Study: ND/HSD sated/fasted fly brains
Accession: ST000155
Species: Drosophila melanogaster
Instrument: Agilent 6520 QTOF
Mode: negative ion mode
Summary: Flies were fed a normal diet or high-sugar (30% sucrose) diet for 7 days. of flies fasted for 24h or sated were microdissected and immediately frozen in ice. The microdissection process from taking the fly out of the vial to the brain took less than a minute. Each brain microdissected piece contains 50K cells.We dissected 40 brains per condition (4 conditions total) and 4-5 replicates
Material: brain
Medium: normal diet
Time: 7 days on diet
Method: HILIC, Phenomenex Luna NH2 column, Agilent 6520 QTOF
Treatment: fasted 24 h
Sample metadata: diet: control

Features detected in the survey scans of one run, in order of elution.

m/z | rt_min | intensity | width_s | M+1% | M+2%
517.224 | 6.81 | 7.0e2 | 35 | - | -
342.114 | 6.83 | 1.0e3 | 21 | - | -
717.527 | 6.83 | 7.1e2 | 52 | - | -
194.940 | 6.86 | 1.2e3 | 11 | - | -
213.183 | 6.86 | 1.0e3 | 9 | - | -
280.262 | 6.86 | 7.4e2 | 23 | - | -
481.257 | 6.89 | 1.3e3 | 34 | - | -
233.042 | 6.93 | 8.8e2 | 46 | - | -
205.158 | 6.93 | 7.5e2 | 47 | - | -
258.920 | 6.94 | 1.6e3 | 73 | 19 | -
228.205 | 6.94 | 1.1e3 | 13 | - | -
98.953 | 6.94 | 8.5e2 | 5 | - | -
176.980 | 6.94 | 8.0e2 | 8 | - | -
241.215 | 6.96 | 9.9e2 | 17 | - | -
253.020 | 6.96 | 8.0e2 | 13 | - | -
156.944 | 6.96 | 7.2e2 | 10 | - | -
261.059 | 6.98 | 7.4e2 | 4 | - | -
193.053 | 6.99 | 1.2e3 | 28 | - | -
706.996 | 6.99 | 7.6e2 | 30 | - | -
177.038 | 7.01 | 6.9e2 | 25 | - | -
256.235 | 7.01 | 6.4e2 | 27 | - | -
156.948 | 7.04 | 1.0e3 | 30 | - | -
435.083 | 7.04 | 6.9e2 | 54 | - | -
363.091 | 7.06 | 8.6e2 | 55 | - | -
148.042 | 7.08 | 7.7e2 | 14 | - | -
176.984 | 7.13 | 8.9e2 | 19 | - | -
120.038 | 7.14 | 9.1e2 | 17 | - | -
833.513 | 7.14 | 7.4e2 | 14 | - | -
176.980 | 7.16 | 9.4e2 | 16 | - | -
402.128 | 7.16 | 6.6e2 | 12 | - | -
134.973 | 7.18 | 7.9e2 | 30 | - | -
292.889 | 7.21 | 9.5e2 | 15 | - | -
729.557 | 7.23 | 1.3e3 | 8 | - | -
235.181 | 7.24 | 7.4e2 | 91 | - | -
228.203 | 7.28 | 8.1e2 | 6 | - | -
179.054 | 7.29 | 7.5e2 | 14 | - | -
254.904 | 7.29 | 6.7e2 | 24 | - | -
148.043 | 7.31 | 6.9e2 | 16 | - | -
210.924 | 7.33 | 1.5e3 | 23 | - | -
185.154 | 7.34 | 2.0e3 | 24 | - | -
270.878 | 7.34 | 1.1e3 | 16 | - | -
193.053 | 7.34 | 9.5e2 | 13 | - | -
112.985 | 7.36 | 7.1e2 | 67 | - | -
365.224 | 7.39 | 7.8e2 | 9 | - | -
285.043 | 7.41 | 8.8e2 | 21 | - | -
228.206 | 7.41 | 6.5e2 | 10 | - | -
335.898 | 7.41 | 6.5e2 | 34 | - | -
687.547 | 7.43 | 8.6e2 | 11 | - | -
177.039 | 7.44 | 9.3e2 | 17 | - | -
342.112 | 7.44 | 6.8e2 | 16 | - | -
286.911 | 7.46 | 1.4e3 | 111 | - | -
744.552 | 7.46 | 9.4e2 | 51 | 50 | -
280.265 | 7.46 | 6.7e2 | 22 | - | -
258.920 | 7.49 | 1.6e3 | 47 | - | -
807.988 | 7.49 | 7.6e2 | 38 | - | -
908.051 | 7.49 | 6.7e2 | 45 | - | -
249.027 | 7.51 | 9.0e2 | 23 | - | -
138.942 | 7.51 | 6.8e2 | 14 | - | -
310.900 | 7.51 | 6.5e2 | 41 | - | -
293.177 | 7.58 | 1.4e3 | 33 | - | -
233.044 | 7.58 | 9.7e2 | 32 | - | -
352.856 | 7.58 | 9.3e2 | 29 | - | -
156.950 | 7.58 | 8.9e2 | 19 | - | -
292.889 | 7.59 | 9.5e2 | 13 | - | -
358.877 | 7.61 | 6.4e2 | 21 | - | -
254.905 | 7.63 | 7.7e2 | 30 | - | -
353.209 | 7.63 | 7.1e2 | 16 | - | -
176.982 | 7.64 | 1.2e3 | 75 | - | -
261.058 | 7.68 | 7.1e2 | 40 | - | -
794.007 | 7.68 | 6.9e2 | 26 | - | -
341.242 | 7.68 | 6.4e2 | 14 | - | -
340.232 | 7.69 | 2.1e3 | 18 | - | -
968.993 | 7.69 | 7.5e2 | 18 | - | -
353.204 | 7.69 | 7.2e2 | 14 | - | -
233.925 | 7.69 | 6.5e2 | 18 | - | -
192.904 | 7.71 | 1.1e3 | 8 | - | -
120.040 | 7.73 | 8.0e2 | 5 | - | -
605.999 | 7.73 | 6.4e2 | 50 | - | -
706.994 | 7.74 | 7.2e2 | 44 | - | -
205.160 | 7.78 | 6.8e2 | 7 | - | -
858.520 | 7.79 | 8.3e2 | 92 | - | -
233.046 | 7.81 | 8.6e2 | 9 | - | -
254.957 | 7.86 | 8.0e2 | 7 | - | -
199.171 | 7.88 | 9.8e2 | 25 | - | -
265.147 | 7.89 | 8.9e2 | 11 | - | -
881.025 | 7.89 | 6.5e2 | 12 | - | -
270.881 | 7.91 | 1.1e3 | 26 | - | -
744.545 | 7.91 | 7.2e2 | 13 | - | -
688.541 | 7.91 | 7.0e2 | 15 | - | -
341.112 | 7.98 | 1.1e3 | 9 | - | -
738.507 | 7.99 | 7.1e2 | 45 | - | -
687.543 | 8.01 | 9.0e2 | 56 | - | -
247.046 | 8.03 | 1.8e3 | 79 | - | -
292.887 | 8.03 | 9.2e2 | 11 | - | -
261.058 | 8.04 | 8.4e2 | 28 | - | -
337.899 | 8.06 | 6.9e2 | 13 | - | -
208.934 | 8.08 | 1.9e3 | 118 | - | -
335.902 | 8.08 | 7.5e2 | 47 | - | -
435.084 | 8.09 | 1.1e3 | 20 | - | -
292.892 | 8.09 | 8.9e2 | 39 | - | -
281.249 | 8.11 | 1.0e3 | 70 | - | -
339.223 | 8.14 | 7.0e2 | 7 | - | -
206.011 | 8.16 | 7.2e2 | 31 | - | -
315.251 | 8.18 | 8.1e2 | 12 | - | -
114.926 | 8.18 | 7.0e2 | 19 | - | -
88.041 | 8.19 | 7.0e2 | 50 | - | -
180.034 | 8.21 | 1.7e3 | 11 | - | -
860.544 | 8.21 | 7.2e2 | 9 | - | -
247.045 | 8.24 | 2.0e3 | 42 | - | -
249.030 | 8.26 | 9.9e2 | 14 | - | -
256.237 | 8.26 | 6.9e2 | 38 | - | -
124.992 | 8.31 | 8.3e2 | 10 | - | -
206.008 | 8.33 | 9.3e2 | 18 | - | -
729.561 | 8.34 | 1.1e3 | 26 | - | -
171.011 | 8.36 | 1.6e3 | 13 | - | -
155.947 | 8.36 | 1.1e3 | 67 | - | -
210.923 | 8.38 | 1.6e3 | 43 | - | -
233.923 | 8.38 | 7.0e2 | 41 | - | -
207.010 | 8.48 | 1.6e3 | 7 | - | -
177.043 | 8.49 | 7.2e2 | 9 | - | -
281.247 | 8.49 | 7.2e2 | 23 | - | -
261.056 | 8.53 | 8.6e2 | 16 | - | -
268.153 | 8.53 | 6.7e2 | 12 | - | -
132.936 | 8.54 | 1.1e3 | 49 | - | -
285.047 | 8.54 | 8.7e2 | 22 | - | -
288.908 | 8.54 | 7.7e2 | 18 | - | -
176.980 | 8.56 | 8.8e2 | 7 | - | -
860.536 | 8.58 | 7.7e2 | 27 | 81 | -
1042.043 | 8.59 | 1.5e3 | 5 | - | -
969.000 | 8.59 | 1.1e3 | 26 | - | -
120.038 | 8.59 | 9.7e2 | 21 | - | -
1062.023 | 8.59 | 9.0e2 | 9 | - | -
1016.987 | 8.59 | 6.8e2 | 9 | - | -
606.001 | 8.59 | 6.7e2 | 9 | - | -
859.533 | 8.63 | 1.3e3 | 25 | - | -
206.010 | 8.63 | 7.1e2 | 8 | - | -
194.938 | 8.64 | 1.9e3 | 115 | - | -
173.957 | 8.64 | 1.7e3 | 129 | - | -
138.938 | 8.64 | 7.9e2 | 7 | - | -
358.874 | 8.64 | 7.6e2 | 8 | - | -
281.250 | 8.64 | 7.0e2 | 6 | - | -
253.018 | 8.64 | 6.7e2 | 64 | - | -
359.257 | 8.64 | 6.6e2 | 7 | - | -
174.955 | 8.66 | 1.6e3 | 134 | - | -
208.070 | 8.66 | 1.2e3 | 56 | - | -
254.958 | 8.66 | 7.1e2 | 18 | - | -
539.134 | 8.66 | 6.8e2 | 16 | - | -
729.561 | 8.68 | 9.9e2 | 38 | - | -
156.949 | 8.69 | 9.9e2 | 8 | - | -
396.857 | 8.69 | 6.8e2 | 5 | - | -
312.905 | 8.71 | 6.7e2 | 9 | - | -
293.178 | 8.71 | 6.6e2 | 5 | - | -
110.975 | 8.73 | 1.8e3 | 10 | - | -
469.364 | 8.73 | 1.2e3 | 10 | 48 | -
138.940 | 8.73 | 6.8e2 | 30 | - | -
318.100 | 8.73 | 6.4e2 | 7 | - | -
256.235 | 8.74 | 6.4e2 | 10 | - | -
177.043 | 8.78 | 9.5e2 | 12 | - | -
292.887 | 8.79 | 1.2e3 | 16 | - | -
120.037 | 8.79 | 6.8e2 | 6 | - | -
585.338 | 8.83 | 2.0e3 | 12 | - | -
210.921 | 8.83 | 1.5e3 | 25 | - | -
539.140 | 8.83 | 7.5e2 | 16 | - | -
242.080 | 8.84 | 1.2e3 | 29 | - | -
234.921 | 8.84 | 8.2e2 | 16 | - | -
235.180 | 8.84 | 7.3e2 | 23 | - | -
261.058 | 8.86 | 6.6e2 | 12 | - | -
317.096 | 8.86 | 6.5e2 | 7 | - | -
307.027 | 8.88 | 1.3e3 | 8 | - | -
292.891 | 8.88 | 1.2e3 | 13 | - | -
254.904 | 8.88 | 8.9e2 | 44 | - | -
176.928 | 8.88 | 8.4e2 | 72 | - | -
586.344 | 8.88 | 7.7e2 | 10 | - | -
156.949 | 8.89 | 1.1e3 | 14 | - | -
171.135 | 8.89 | 1.0e3 | 10 | - | -
193.053 | 8.91 | 1.5e3 | 71 | - | -
233.045 | 8.91 | 1.0e3 | 23 | - | -
98.951 | 8.91 | 9.7e2 | 22 | - | -
318.096 | 8.91 | 9.2e2 | 27 | - | -
840.575 | 8.91 | 7.8e2 | 6 | - | -
188.985 | 8.93 | 1.4e3 | 12 | - | -
842.589 | 8.93 | 1.0e3 | 9 | - | -
171.006 | 8.94 | 1.1e3 | 25 | - | -
285.047 | 8.98 | 7.8e2 | 8 | - | -
1034.992 | 9.01 | 8.9e2 | 36 | - | -
61.989 | 9.03 | 1.1e3 | 17 | - | -
132.935 | 9.03 | 8.7e2 | 14 | - | -
292.888 | 9.03 | 6.8e2 | 15 | - | -
316.116 | 9.04 | 1.7e3 | 31 | - | -
617.269 | 9.04 | 7.1e2 | 12 | - | -
838.556 | 9.08 | 6.7e2 | 10 | - | -
270.207 | 9.09 | 1.2e3 | 14 | - | -
176.982 | 9.09 | 1.1e3 | 58 | - | -
1031.981 | 9.09 | 1.0e3 | 39 | - | -
706.996 | 9.09 | 7.8e2 | 56 | - | -
836.543 | 9.11 | 1.5e3 | 12 | 48 | -
583.294 | 9.11 | 6.9e2 | 5 | - | -
800.546 | 9.13 | 1.5e3 | 11 | 39 | -
229.038 | 9.13 | 7.4e2 | 7 | - | -
802.562 | 9.13 | 7.4e2 | 6 | 60 | -
774.556 | 9.14 | 1.3e3 | 7 | - | -
155.944 | 9.16 | 7.4e2 | 16 | - | -
798.529 | 9.18 | 9.2e2 | 10 | - | -
247.045 | 9.19 | 1.0e3 | 8 | - | -
233.043 | 9.23 | 6.8e2 | 11 | - | -
844.481 | 9.24 | 8.9e2 | 12 | 57 | 103
775.535 | 9.24 | 8.4e2 | 18 | - | -
698.486 | 9.26 | 7.9e2 | 10 | - | -
270.883 | 9.28 | 7.1e2 | 12 | - | -
774.529 | 9.29 | 1.7e3 | 14 | - | -
281.249 | 9.29 | 1.1e3 | 24 | - | -
698.480 | 9.31 | 8.2e2 | 12 | - | -
157.125 | 9.33 | 1.8e3 | 10 | - | -
807.990 | 9.33 | 8.0e2 | 51 | - | -
770.508 | 9.34 | 1.2e3 | 5 | 64 | -
697.478 | 9.36 | 1.8e3 | 14 | - | -
171.138 | 9.36 | 1.2e3 | 109 | - | -
171.134 | 9.39 | 9.4e2 | 10 | - | -
842.457 | 9.39 | 8.6e2 | 27 | 48 | -
695.463 | 9.41 | 1.8e3 | 16 | 64 | -
235.181 | 9.41 | 1.1e3 | 23 | - | -
770.499 | 9.43 | 1.7e3 | 13 | 53 | -
798.464 | 9.43 | 7.3e2 | 9 | - | -
840.445 | 9.44 | 1.1e3 | 17 | - | -
279.231 | 9.44 | 1.0e3 | 18 | - | -
182.012 | 9.44 | 7.3e2 | 23 | - | -
227.201 | 9.46 | 1.6e3 | 53 | - | -
256.232 | 9.46 | 7.9e2 | 17 | - | -
199.170 | 9.46 | 7.7e2 | 12 | - | -
768.481 | 9.48 | 9.1e2 | 15 | 75 | -
692.434 | 9.48 | 7.1e2 | 5 | - | -
697.482 | 9.49 | 7.0e2 | 13 | - | -
838.436 | 9.51 | 1.0e3 | 17 | - | -
768.476 | 9.51 | 7.3e2 | 11 | - | -
735.500 | 9.53 | 1.3e3 | 13 | 50 | -
796.450 | 9.54 | 1.2e3 | 20 | 43 | -
277.217 | 9.54 | 9.0e2 | 14 | - | -
181.069 | 9.54 | 7.1e2 | 4 | - | -
691.437 | 9.56 | 1.6e3 | 6 | - | -
958.977 | 9.56 | 6.5e2 | 26 | - | -
794.929 | 9.56 | 6.4e2 | 11 | 101 | -
115.076 | 9.58 | 1.3e3 | 21 | - | -
772.514 | 9.58 | 9.9e2 | 10 | - | -
776.449 | 9.59 | 1.4e3 | 15 | 51 | -
794.442 | 9.59 | 8.9e2 | 12 | 72 | -
836.426 | 9.59 | 6.8e2 | 17 | - | -
254.960 | 9.61 | 7.0e2 | 14 | - | -
742.529 | 9.63 | 6.5e2 | 6 | - | -
958.971 | 9.64 | 6.5e2 | 79 | - | -
192.903 | 9.66 | 7.3e2 | 15 | - | -
208.071 | 9.68 | 1.2e3 | 47 | - | -
138.941 | 9.69 | 9.0e2 | 15 | - | -
728.452 | 9.71 | 1.6e3 | 12 | 49 | -
728.550 | 9.71 | 6.9e2 | 11 | - | -
258.920 | 9.73 | 1.3e3 | 45 | - | -
98.952 | 9.74 | 1.0e3 | 18 | - | -
270.880 | 9.74 | 9.6e2 | 22 | - | -
210.924 | 9.76 | 2.0e3 | 30 | - | -
286.909 | 9.76 | 1.9e3 | 8 | - | -
176.927 | 9.76 | 6.5e2 | 45 | - | -
249.032 | 9.78 | 1.2e3 | 22 | - | -
192.901 | 9.78 | 7.8e2 | 21 | - | -
805.468 | 9.79 | 7.6e2 | 9 | - | -
539.137 | 9.81 | 1.7e3 | 30 | - | -
728.558 | 9.81 | 1.1e3 | 21 | - | -
292.890 | 9.81 | 1.1e3 | 10 | - | -
336.898 | 9.83 | 1.0e3 | 40 | - | -
122.967 | 9.83 | 6.6e2 | 16 | - | -
983.995 | 9.84 | 1.2e3 | 78 | - | -
233.923 | 9.84 | 8.6e2 | 36 | - | -
177.037 | 9.84 | 7.0e2 | 17 | - | -
285.098 | 9.86 | 1.3e3 | 75 | - | -
278.150 | 9.88 | 9.2e2 | 5 | - | -
742.536 | 9.88 | 8.4e2 | 82 | 66 | -
325.020 | 9.89 | 6.6e2 | 20 | - | -
288.910 | 9.91 | 1.3e3 | 23 | - | -
233.045 | 9.91 | 9.5e2 | 59 | - | -
134.972 | 9.91 | 7.7e2 | 52 | - | -
161.043 | 9.91 | 6.5e2 | 17 | - | -
278.153 | 9.93 | 8.2e2 | 15 | - | -
193.053 | 10.01 | 1.1e3 | 39 | - | -
156.949 | 10.01 | 1.1e3 | 23 | - | -
292.893 | 10.03 | 6.9e2 | 13 | - | -
628.175 | 10.04 | 1.2e3 | 21 | 34 | -
143.105 | 10.09 | 9.8e2 | 7 | - | -
163.997 | 10.11 | 1.7e3 | 7 | - | -
417.998 | 10.13 | 1.2e3 | 14 | - | -
272.007 | 10.13 | 7.1e2 | 8 | - | -
156.947 | 10.14 | 8.4e2 | 8 | - | -
241.976 | 10.16 | 1.3e3 | 23 | - | -
272.999 | 10.16 | 9.3e2 | 15 | - | -
79.958 | 10.16 | 8.0e2 | 20 | - | -
288.971 | 10.16 | 6.9e2 | 12 | - | -
521.030 | 10.18 | 7.6e2 | 11 | - | -
335.929 | 10.18 | 7.5e2 | 16 | - | -
256.234 | 10.18 | 6.4e2 | 24 | - | -
164.000 | 10.19 | 1.6e3 | 22 | - | -
235.179 | 10.19 | 7.4e2 | 25 | - | -
433.973 | 10.21 | 7.9e2 | 16 | - | -
272.002 | 10.21 | 7.7e2 | 6 | - | -
375.949 | 10.23 | 1.5e3 | 23 | - | -
319.954 | 10.23 | 1.0e3 | 18 | - | -
292.887 | 10.24 | 7.0e2 | 14 | - | -
336.905 | 10.24 | 6.9e2 | 8 | - | -
376.959 | 10.24 | 6.8e2 | 20 | - | -
181.967 | 10.28 | 9.6e2 | 11 | - | -
335.923 | 10.28 | 7.0e2 | 14 | - | -
890.968 | 10.31 | 1.9e3 | 20 | 67 | -
192.903 | 10.33 | 8.1e2 | 16 | - | -
181.964 | 10.34 | 7.1e2 | 7 | - | -
889.959 | 10.36 | 9.1e2 | 15 | - | -
228.160 | 10.39 | 2.0e3 | 20 | - | -
292.893 | 10.39 | 9.1e2 | 8 | - | -
890.464 | 10.41 | 8.5e2 | 17 | - | -
875.943 | 10.43 | 1.1e3 | 20 | - | -
1034.994 | 10.43 | 7.7e2 | 27 | - | -
226.145 | 10.44 | 6.6e2 | 18 | - | -
310.898 | 10.46 | 1.1e3 | 16 | - | -
131.082 | 10.46 | 1.0e3 | 18 | - | -
258.918 | 10.46 | 9.3e2 | 9 | - | -
118.050 | 10.46 | 6.4e2 | 31 | - | -
94.981 | 10.48 | 7.5e2 | 35 | - | -
254.903 | 10.48 | 6.8e2 | 22 | - | -
876.449 | 10.49 | 1.2e3 | 19 | - | -
210.922 | 10.49 | 1.1e3 | 15 | - | -
188.939 | 10.49 | 7.0e2 | 20 | - | -
292.889 | 10.51 | 9.7e2 | 16 | - | -
174.087 | 10.53 | 9.2e2 | 18 | - | -
270.879 | 10.53 | 7.4e2 | 12 | - | -
292.058 | 10.56 | 8.3e2 | 25 | - | -
156.950 | 10.59 | 1.1e3 | 41 | - | -
127.051 | 10.66 | 1.7e3 | 20 | - | -
128.036 | 10.66 | 7.9e2 | 17 | - | -
235.179 | 10.66 | 7.0e2 | 10 | - | -
183.016 | 10.68 | 1.2e3 | 23 | - | -
270.885 | 10.68 | 9.9e2 | 17 | - | -
263.035 | 10.68 | 9.2e2 | 11 | - | -
203.020 | 10.69 | 7.8e2 | 10 | - | -
1015.976 | 10.69 | 6.8e2 | 15 | - | -
146.064 | 10.74 | 1.2e3 | 18 | - | -
233.923 | 10.74 | 1.0e3 | 30 | - | -
98.951 | 10.74 | 6.7e2 | 10 | - | -
313.113 | 10.76 | 8.6e2 | 14 | - | -
1015.985 | 10.78 | 7.8e2 | 29 | - | -
728.559 | 10.79 | 8.6e2 | 60 | - | -
992.508 | 10.84 | 7.3e2 | 23 | 94 | -
1034.986 | 10.86 | 8.7e2 | 10 | - | -
726.543 | 10.88 | 6.6e2 | 71 | - | -
993.019 | 10.89 | 9.1e2 | 11 | 68 | -
360.238 | 10.89 | 6.4e2 | 19 | - | -
807.990 | 10.89 | 6.4e2 | 66 | - | -
214.145 | 10.91 | 1.4e3 | 23 | - | -
233.042 | 10.91 | 7.9e2 | 17 | - | -
234.920 | 10.93 | 9.8e2 | 13 | - | -
120.039 | 10.93 | 6.5e2 | 19 | - | -
214.143 | 10.94 | 1.2e3 | 15 | - | -
978.493 | 10.94 | 1.0e3 | 11 | 50 | -
285.103 | 10.94 | 8.5e2 | 6 | - | -
364.885 | 10.94 | 7.3e2 | 12 | - | -
807.985 | 10.94 | 6.6e2 | 8 | - | -
325.016 | 10.96 | 8.9e2 | 8 | - | -
287.910 | 10.96 | 6.7e2 | 32 | - | -
234.923 | 10.98 | 1.1e3 | 35 | - | -
233.924 | 11.01 | 1.6e3 | 26 | - | -
270.880 | 11.03 | 1.0e3 | 34 | - | -
121.029 | 11.03 | 8.0e2 | 24 | - | -
255.233 | 11.04 | 1.9e3 | 45 | 26 | -
249.035 | 11.04 | 1.2e3 | 24 | - | -
728.556 | 11.04 | 8.4e2 | 15 | - | -
978.994 | 11.04 | 7.7e2 | 18 | - | -
173.957 | 11.06 | 1.9e3 | 73 | - | -
132.936 | 11.06 | 1.4e3 | 39 | - | -
285.099 | 11.06 | 1.2e3 | 28 | - | -
310.900 | 11.06 | 1.1e3 | 39 | - | -
254.959 | 11.06 | 1.0e3 | 55 | - | -
176.927 | 11.06 | 9.7e2 | 53 | - | -
253.019 | 11.06 | 6.9e2 | 24 | - | -
210.922 | 11.08 | 1.7e3 | 49 | - | -
155.945 | 11.08 | 1.4e3 | 22 | - | -
234.921 | 11.08 | 1.3e3 | 6 | - | -
193.055 | 11.08 | 1.0e3 | 44 | - | -
204.912 | 11.08 | 1.0e3 | 26 | - | -
254.902 | 11.08 | 8.8e2 | 12 | - | -
292.891 | 11.09 | 1.8e3 | 45 | - | -
288.908 | 11.09 | 1.6e3 | 50 | - | -
174.954 | 11.09 | 1.5e3 | 114 | - | -
192.903 | 11.09 | 1.0e3 | 45 | - | -
208.069 | 11.09 | 9.9e2 | 45 | - | -
134.972 | 11.09 | 9.1e2 | 56 | - | -
283.264 | 11.11 | 1.4e3 | 50 | - | -
177.035 | 11.11 | 7.5e2 | 7 | - | -
214.917 | 11.11 | 6.7e2 | 18 | - | -
115.076 | 11.11 | 6.6e2 | 49 | - | -
742.537 | 11.11 | 6.6e2 | 32 | - | -
156.950 | 11.13 | 1.4e3 | 32 | - | -
138.941 | 11.13 | 1.1e3 | 34 | - | -
270.885 | 11.13 | 9.5e2 | 11 | - | -
214.912 | 11.13 | 8.9e2 | 15 | - | -
212.912 | 11.14 | 6.4e2 | 6 | - | -
325.019 | 11.16 | 8.9e2 | 18 | - | -
